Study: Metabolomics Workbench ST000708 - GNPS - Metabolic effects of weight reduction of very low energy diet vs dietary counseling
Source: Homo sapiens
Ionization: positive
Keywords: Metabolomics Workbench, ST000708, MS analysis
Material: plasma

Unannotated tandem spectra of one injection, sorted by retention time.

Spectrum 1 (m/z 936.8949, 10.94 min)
88.113 Th / 11; 579.518 Th / 1; 623.495 Th / 1; 936.885 Th / 100

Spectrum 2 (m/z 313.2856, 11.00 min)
65.041 Th / 4; 91.055 Th / 88; 95.086 Th / 3; 121.027 Th / 4; 133.101 Th / 3; 147.119 Th / 3; 149.023 Th / 100; 163.148 Th / 3; 201.166 Th / 4; 205.087 Th / 28; 217.194 Th / 3; 239.072 Th / 6; 243.212 Th / 4; 313.288 Th / 73

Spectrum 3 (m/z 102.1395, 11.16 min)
58.069 Th / 12; 60.048 Th / 100; 60.084 Th / 14; 74.099 Th / 7

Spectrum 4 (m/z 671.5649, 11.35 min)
189.165 Th / 1; 243.211 Th / 1; 303.226 Th / 3; 369.348 Th / 11; 370.353 Th / 16; 669.432 Th / 1; 671.567 Th / 100

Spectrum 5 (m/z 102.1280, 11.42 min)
58.068 Th / 11; 60.048 Th / 80; 60.085 Th / 33; 72.083 Th / 2; 74.099 Th / 7; 102.129 Th / 100

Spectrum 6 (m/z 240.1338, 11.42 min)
85.041 Th / 38; 114.026 Th / 2; 115.025 Th / 2; 127.086 Th / 68; 149.023 Th / 5; 156.074 Th / 2; 164.075 Th / 2; 170.098 Th / 2; 177.056 Th / 2; 180.977 Th / 3; 198.081 Th / 6; 198.094 Th / 3; 198.122 Th / 2; 240.134 Th / 100

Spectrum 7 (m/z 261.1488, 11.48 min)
98.975 Th / 100; 99.979 Th / 22; 140.000 Th / 20; 141.004 Th / 19; 158.995 Th / 12; 159.032 Th / 19; 159.999 Th / 20; 160.035 Th / 24; 201.010 Th / 12; 201.064 Th / 23; 226.190 Th / 15; 242.973 Th / 14; 244.121 Th / 13; 244.193 Th / 13

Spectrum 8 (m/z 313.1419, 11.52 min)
65.044 Th / 2; 91.056 Th / 66; 105.030 Th / 4; 121.028 Th / 5; 149.024 Th / 100; 187.034 Th / 2; 205.086 Th / 27; 269.028 Th / 5; 269.040 Th / 2; 313.145 Th / 29

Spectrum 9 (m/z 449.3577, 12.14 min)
59.063 Th / 100; 366.214 Th / 3; 389.274 Th / 3; 432.325 Th / 2

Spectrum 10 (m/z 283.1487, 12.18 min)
96.951 Th / 10; 102.970 Th / 22; 114.961 Th / 100; 162.989 Th / 5; 163.027 Th / 16; 171.024 Th / 25; 182.059 Th / 4; 182.074 Th / 5; 223.047 Th / 5; 223.084 Th / 5; 223.105 Th / 10; 227.085 Th / 23; 241.123 Th / 7; 265.182 Th / 5

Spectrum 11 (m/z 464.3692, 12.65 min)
74.098 Th / 66; 88.113 Th / 8; 147.063 Th / 4; 207.031 Th / 4; 223.059 Th / 5; 341.019 Th / 25; 342.018 Th / 7; 343.014 Th / 65; 429.089 Th / 18; 429.382 Th / 5; 431.089 Th / 41; 447.081 Th / 6; 447.120 Th / 84; 464.372 Th / 100

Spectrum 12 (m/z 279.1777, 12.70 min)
54.989 Th / 2; 98.976 Th / 87; 121.028 Th / 4; 149.022 Th / 100; 158.996 Th / 36; 159.032 Th / 60; 167.033 Th / 2; 173.051 Th / 4; 201.046 Th / 38; 205.085 Th / 9; 219.053 Th / 16; 219.089 Th / 15

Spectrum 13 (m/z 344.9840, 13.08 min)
98.982 Th / 12; 104.993 Th / 28; 174.990 Th / 8; 180.978 Th / 7; 181.019 Th / 6; 216.025 Th / 6; 250.999 Th / 5; 251.993 Th / 6; 262.979 Th / 88; 263.011 Th / 8; 328.009 Th / 36; 328.080 Th / 99; 328.211 Th / 5; 344.984 Th / 100

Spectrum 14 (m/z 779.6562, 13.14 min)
221.047 Th / 10; 222.045 Th / 5; 237.036 Th / 2; 473.330 Th / 7; 474.332 Th / 17; 702.580 Th / 4; 726.618 Th / 8; 743.452 Th / 10; 743.477 Th / 5; 744.622 Th / 100; 761.641 Th / 3; 762.659 Th / 11; 779.659 Th / 75

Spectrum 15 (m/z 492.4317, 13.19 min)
60.083 Th / 2; 102.128 Th / 100; 149.022 Th / 3; 251.046 Th / 4; 307.110 Th / 6; 363.172 Th / 15; 419.235 Th / 10; 475.295 Th / 18

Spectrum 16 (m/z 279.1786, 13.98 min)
54.988 Th / 2; 98.976 Th / 90; 121.028 Th / 5; 149.022 Th / 100; 158.996 Th / 39; 159.032 Th / 62; 167.033 Th / 3; 173.051 Th / 3; 201.045 Th / 34; 205.086 Th / 8; 219.052 Th / 16; 219.090 Th / 16

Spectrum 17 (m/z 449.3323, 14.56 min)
59.063 Th / 100; 366.226 Th / 2

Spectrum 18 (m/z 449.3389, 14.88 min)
59.063 Th / 35; 102.131 Th / 2; 366.174 Th / 1; 449.343 Th / 100

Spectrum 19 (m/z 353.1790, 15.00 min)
84.084 Th / 7; 85.041 Th / 3; 127.088 Th / 17; 128.953 Th / 2; 210.053 Th / 4; 226.160 Th / 6; 232.918 Th / 4; 240.135 Th / 10; 252.137 Th / 7; 270.105 Th / 18; 293.114 Th / 2; 293.151 Th / 6; 311.121 Th / 5; 353.182 Th / 100

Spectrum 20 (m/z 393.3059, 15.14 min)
57.073 Th / 3; 71.087 Th / 5; 113.133 Th / 3; 121.028 Th / 3; 149.023 Th / 100; 150.026 Th / 88; 151.028 Th / 62; 167.033 Th / 10; 168.037 Th / 13; 169.038 Th / 8; 263.154 Th / 3; 280.163 Th / 8; 281.165 Th / 9

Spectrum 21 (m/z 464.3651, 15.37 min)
73.049 Th / 2; 74.098 Th / 100; 88.114 Th / 9; 147.068 Th / 9; 207.030 Th / 8; 223.061 Th / 8; 341.020 Th / 22; 342.026 Th / 12; 343.016 Th / 54; 429.086 Th / 27; 429.366 Th / 12; 431.085 Th / 68; 447.118 Th / 97; 447.340 Th / 5

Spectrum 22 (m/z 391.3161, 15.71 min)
71.087 Th / 3; 113.132 Th / 2; 149.023 Th / 100; 167.033 Th / 12; 279.157 Th / 7

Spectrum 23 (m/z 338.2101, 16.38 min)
84.080 Th / 9; 101.061 Th / 11; 184.103 Th / 5; 219.120 Th / 6; 253.161 Th / 5; 254.180 Th / 6; 255.145 Th / 7; 255.161 Th / 6; 296.185 Th / 19; 303.303 Th / 6; 321.146 Th / 5; 321.281 Th / 8; 321.318 Th / 6; 338.213 Th / 100

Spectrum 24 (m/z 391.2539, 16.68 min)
71.087 Th / 3; 113.132 Th / 2; 121.028 Th / 2; 149.023 Th / 100; 167.033 Th / 12; 261.148 Th / 2; 279.158 Th / 7

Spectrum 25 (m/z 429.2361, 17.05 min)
88.111 Th / 4; 102.128 Th / 1; 103.130 Th / 1; 165.093 Th / 6; 327.961 Th / 1; 341.013 Th / 3; 383.331 Th / 26; 429.240 Th / 100

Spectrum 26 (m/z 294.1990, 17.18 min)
113.951 Th / 28; 131.960 Th / 26; 161.096 Th / 100; 173.970 Th / 9; 174.008 Th / 27; 203.105 Th / 50; 210.120 Th / 14; 221.118 Th / 57; 234.053 Th / 8; 234.069 Th / 7; 235.170 Th / 9; 252.135 Th / 9; 277.178 Th / 55; 277.208 Th / 18

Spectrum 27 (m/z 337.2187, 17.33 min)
84.080 Th / 6; 128.955 Th / 9; 152.040 Th / 6; 168.040 Th / 3; 182.082 Th / 4; 211.157 Th / 4; 216.945 Th / 10; 236.140 Th / 16; 252.134 Th / 4; 254.148 Th / 19; 276.941 Th / 8; 295.163 Th / 5; 295.210 Th / 10; 337.222 Th / 100

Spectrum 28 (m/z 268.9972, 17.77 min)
104.992 Th / 88; 127.087 Th / 2; 168.066 Th / 3; 186.995 Th / 100; 227.132 Th / 2; 251.204 Th / 5; 251.966 Th / 14; 252.160 Th / 4; 268.998 Th / 86

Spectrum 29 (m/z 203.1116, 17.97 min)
60.048 Th / 7; 82.999 Th / 100; 101.009 Th / 75; 102.092 Th / 19; 102.130 Th / 5; 111.004 Th / 5; 143.017 Th / 18; 143.036 Th / 6; 143.056 Th / 91; 161.062 Th / 6; 161.095 Th / 6; 161.971 Th / 5; 185.084 Th / 5; 203.113 Th / 31

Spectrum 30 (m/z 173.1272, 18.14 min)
69.963 Th / 15; 89.036 Th / 59; 95.922 Th / 11; 111.044 Th / 9; 112.922 Th / 79; 113.949 Th / 30; 131.082 Th / 100; 154.935 Th / 36; 154.971 Th / 20; 154.982 Th / 11; 155.066 Th / 19; 155.103 Th / 11; 156.085 Th / 17; 173.128 Th / 99

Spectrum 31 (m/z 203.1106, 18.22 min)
60.047 Th / 4; 82.999 Th / 100; 84.003 Th / 3; 98.975 Th / 2; 101.009 Th / 81; 101.947 Th / 7; 102.088 Th / 12; 111.004 Th / 7; 141.084 Th / 4; 143.015 Th / 23; 143.055 Th / 85; 143.083 Th / 4; 144.055 Th / 4; 161.091 Th / 4

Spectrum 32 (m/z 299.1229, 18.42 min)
96.952 Th / 22; 130.937 Th / 85; 140.975 Th / 6; 153.014 Th / 5; 180.979 Th / 11; 187.000 Th / 100; 194.922 Th / 7; 196.919 Th / 6; 216.949 Th / 12; 238.971 Th / 6; 239.017 Th / 7; 240.997 Th / 5; 243.064 Th / 45; 299.124 Th / 66

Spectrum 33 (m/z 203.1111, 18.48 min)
82.999 Th / 100; 101.008 Th / 85; 101.950 Th / 11; 102.092 Th / 18; 102.955 Th / 7; 125.024 Th / 5; 143.018 Th / 11; 143.055 Th / 78; 161.066 Th / 7; 161.097 Th / 6; 161.965 Th / 9; 168.105 Th / 6; 186.106 Th / 10; 203.110 Th / 28

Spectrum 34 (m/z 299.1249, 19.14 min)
96.951 Th / 16; 130.938 Th / 79; 153.016 Th / 10; 180.978 Th / 5; 186.999 Th / 100; 194.928 Th / 10; 196.918 Th / 9; 216.947 Th / 7; 236.936 Th / 6; 239.015 Th / 5; 243.062 Th / 46; 280.921 Th / 7; 281.210 Th / 6; 299.121 Th / 53
